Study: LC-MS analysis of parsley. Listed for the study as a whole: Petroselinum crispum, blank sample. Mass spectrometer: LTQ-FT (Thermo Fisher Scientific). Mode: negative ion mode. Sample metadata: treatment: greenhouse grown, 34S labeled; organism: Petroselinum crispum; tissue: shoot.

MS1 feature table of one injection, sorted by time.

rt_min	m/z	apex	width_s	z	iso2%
36.91	793.221	7.7e4	11	2	-
36.91	956.271	4.5e4	11	2	-
36.91	1111.389	3.7e4	13	1	-
36.91	1119.323	2.9e4	11	2	-
36.91	673.272	2.2e4	32	-	-
36.91	1282.370	1.8e4	16	2	-
36.95	805.316	3.5e4	16	1	-
36.95	703.247	3.3e4	18	1	24
36.95	1031.363	2.9e4	18	1	-
36.95	1109.338	2.7e4	13	1	-
36.95	517.233	2.6e4	16	-	-
36.95	581.613	2.3e4	21	-	-
36.95	650.036	1.9e4	15	-	-
36.95	736.698	1.9e4	13	-	-
36.95	480.465	1.9e4	19	-	-
36.98	651.177	9.7e4	20	1	13
36.98	889.336	8.0e4	18	1	-
36.98	757.257	6.5e4	20	1	-
36.98	1140.347	5.5e4	16	2	-
36.98	651.161	4.7e4	16	1	-
36.98	815.205	4.1e4	16	1	-
36.98	791.300	3.4e4	18	1	-
36.98	761.289	3.3e4	26	1	-
36.98	814.246	3.0e4	24	2	-
36.98	423.071	1.9e4	26	-	-
36.98	727.210	1.7e4	16	1	-
37.02	1303.899	9.2e4	13	2	-
37.02	563.235	7.1e4	20	1	-
37.02	759.273	4.5e4	24	1	-
37.02	689.150	3.8e4	26	1	-
37.02	130.241	2.9e4	18	-	-
37.02	1141.309	2.9e4	13	1	-
37.02	443.157	2.8e4	18	-	-
37.02	673.176	2.8e4	22	-	-
37.02	763.304	2.6e4	32	1	-
37.02	1031.213	2.5e4	16	1	-
37.02	613.935	2.4e4	24	-	-
37.02	685.200	2.4e4	16	-	-
37.02	325.088	2.3e4	16	-	-
37.02	507.173	2.3e4	30	1	-
37.02	377.146	2.3e4	60	-	-
37.02	480.475	2.3e4	24	-	-
37.02	325.098	2.2e4	22	-	-
37.02	505.157	2.1e4	32	-	-
37.02	690.675	2.1e4	26	-	-
37.02	771.237	2.0e4	20	1	-
37.02	1105.072	1.7e4	22	-	-
37.06	163.040	5.4e4	22	1	-
37.06	831.294	4.8e4	22	1	-
37.06	651.168	4.5e4	24	1	-
37.06	581.633	3.4e4	16	-	-
37.06	526.238	3.1e4	18	-	-
37.06	1466.449	3.0e4	11	2	-
37.06	650.049	3.0e4	24	-	-
37.06	1095.358	2.8e4	16	1	-
37.06	613.946	2.7e4	16	-	-
37.06	1015.250	2.5e4	22	1	-
37.06	480.482	2.5e4	20	-	-
37.06	769.220	2.4e4	22	1	-
37.06	1381.318	2.4e4	22	-	-
37.06	651.223	2.1e4	18	-	-
37.06	552.550	2.1e4	18	-	-
37.06	489.126	2.0e4	15	-	-
37.06	977.796	1.9e4	16	-	-
37.06	977.335	1.8e4	16	1	-
37.06	927.373	1.7e4	11	-	-
37.09	789.321	8.7e4	15	1	-
37.09	647.220	8.7e4	15	1	-
37.09	775.268	6.4e4	11	1	24
37.09	651.168	3.3e4	13	1	-
37.09	1135.413	3.2e4	13	1	-
37.09	997.357	2.6e4	18	1	-
37.09	736.719	2.3e4	24	-	-
37.09	809.286	2.2e4	13	-	-
37.09	721.257	2.0e4	15	-	-
37.09	675.215	1.8e4	15	-	-
37.13	533.116	3.9e4	24	1	-
37.13	713.231	2.9e4	17	1	-
37.13	1039.403	2.5e4	13	1	-
37.13	690.683	2.3e4	26	-	-
37.13	659.220	2.2e4	15	-	-
37.16	991.404	7.6e4	11	1	13
37.16	713.304	7.0e4	13	1	-
37.16	671.257	5.4e4	24	1	-
37.16	731.314	4.3e4	11	1	-
37.16	808.226	3.9e4	11	2	-
37.16	526.231	2.8e4	28	-	-
37.16	689.267	2.4e4	26	1	-
37.16	773.252	2.0e4	15	1	-
37.16	971.277	1.9e4	8	2	-
37.16	803.299	1.9e4	38	-	-
37.16	787.268	1.8e4	11	-	-
37.16	552.542	1.7e4	28	-	-
37.16	1105.056	1.6e4	36	-	-
37.20	293.125	6.9e4	17	1	-
37.20	771.273	5.9e4	11	1	-
37.20	711.309	4.4e4	11	1	-
37.20	433.209	4.2e4	15	1	-
37.20	645.176	4.0e4	8	-	-
37.20	665.267	3.9e4	13	1	-
37.20	965.760	3.7e4	9	1	-
37.20	581.624	3.1e4	28	-	-
37.20	1097.301	2.5e4	15	1	-
37.20	665.303	2.0e4	11	-	-
37.24	1285.843	2.5e4	6	-	-
37.24	823.289	2.0e4	17	1	-
37.27	933.289	8.1e4	13	1	8
37.27	1125.343	7.0e4	10	1	-
37.27	802.207	3.8e4	11	2	-
37.27	445.172	2.8e4	15	1	-
37.27	1122.291	2.1e4	8	2	-
37.27	579.194	1.8e4	20	-	-
37.31	1123.374	8.5e4	13	1	18
37.31	959.240	4.2e4	8	2	-
37.31	339.167	3.7e4	16	-	-
37.31	979.331	2.4e4	10	1	23
37.31	1137.352	2.3e4	10	1	-
37.31	531.184	2.3e4	12	1	40
37.31	675.134	2.1e4	12	-	-
37.31	581.649	2.0e4	12	-	-
37.31	702.153	1.9e4	12	1	-
37.31	497.152	1.8e4	18	-	-
37.31	650.070	1.8e4	30	-	-
37.31	526.254	1.7e4	14	-	-
37.31	481.193	1.6e4	18	-	-
37.34	1147.374	4.8e4	12	1	20
37.34	817.205	2.9e4	12	1	-
37.34	755.335	1.9e4	16	1	-
37.34	947.388	1.7e4	10	1	-
37.37	857.200	9.2e4	12	1	11
37.37	836.370	4.6e4	10	1	-
37.37	539.235	4.0e4	12	1	-
37.37	653.245	3.5e4	14	1	-
37.37	945.419	2.9e4	14	1	-
37.37	1013.315	2.9e4	12	1	-
37.37	771.199	2.9e4	14	1	-
37.37	677.231	1.7e4	14	1	-
37.40	523.204	2.8e4	18	-	-
37.40	361.151	2.7e4	16	1	-
37.44	525.220	9.0e4	14	1	-
37.44	479.214	3.8e4	12	1	-
37.44	391.161	2.4e4	31	1	-
37.44	563.162	2.1e4	18	1	-
37.50	1101.368	2.4e4	23	1	25
37.50	433.172	2.3e4	25	-	-
37.50	379.161	2.1e4	19	-	-
37.50	895.385	1.9e4	25	1	-
37.50	389.182	1.6e4	22	-	-
37.53	759.309	3.3e4	15	1	-
37.53	527.235	2.5e4	21	1	-
37.53	593.123	1.8e4	11	-	-
37.57	487.146	3.5e4	22	1	-
37.57	1379.355	2.5e4	9	1	-
37.57	473.109	2.2e4	13	1	-
37.61	605.173	3.2e4	22	1	-
37.61	413.109	3.0e4	20	1	-
37.61	665.324	2.5e4	13	1	-
37.61	593.128	2.2e4	13	-	-
37.61	515.141	2.2e4	18	1	-
37.61	1063.352	1.6e4	16	1	-
37.61	118.633	1.6e4	16	-	-
37.65	993.383	8.8e4	20	1	14
37.65	579.267	2.6e4	14	-	-
37.65	526.244	2.0e4	29	-	-
37.69	1233.317	5.4e4	22	1	20
37.69	887.210	3.9e4	23	1	-
37.69	581.636	2.1e4	32	-	-
37.69	785.251	1.8e4	16	1	-
37.73	387.166	9.8e4	20	1	-
37.73	533.152	8.4e4	24	1	-
37.73	863.320	7.5e4	16	1	8
37.73	1071.322	4.2e4	11	1	14
37.73	755.183	3.7e4	11	1	-
37.73	857.310	2.1e4	11	1	-
37.76	477.104	2.9e4	13	-	-
37.76	547.168	2.3e4	47	-	-
37.76	811.325	1.7e4	24	1	-
37.76	511.204	1.7e4	17	-	-
37.80	471.151	4.1e4	15	1	-
37.80	609.204	3.8e4	19	1	-
37.80	951.408	3.4e4	13	1	16
37.80	377.182	2.4e4	19	1	-
37.80	651.157	2.3e4	15	1	-
37.80	1157.358	2.2e4	13	1	-
37.80	563.162	2.0e4	17	-	-
37.80	869.367	1.6e4	15	1	-
37.83	542.162	4.3e4	12	1	-
37.83	437.203	2.5e4	14	1	-
37.83	563.199	2.5e4	12	1	-
37.83	815.299	2.4e4	19	1	-
37.83	540.166	2.0e4	12	1	-
37.86	969.419	8.6e4	23	1	13
37.86	483.209	4.2e4	20	-	-
37.86	665.303	2.4e4	14	1	-
37.86	497.180	1.6e4	27	-	-
37.90	711.309	5.0e4	14	1	-
37.90	503.178	2.1e4	22	-	-
37.90	405.177	1.9e4	12	-	-
37.93	579.230	4.9e4	14	1	-
37.93	637.272	2.4e4	18	1	-
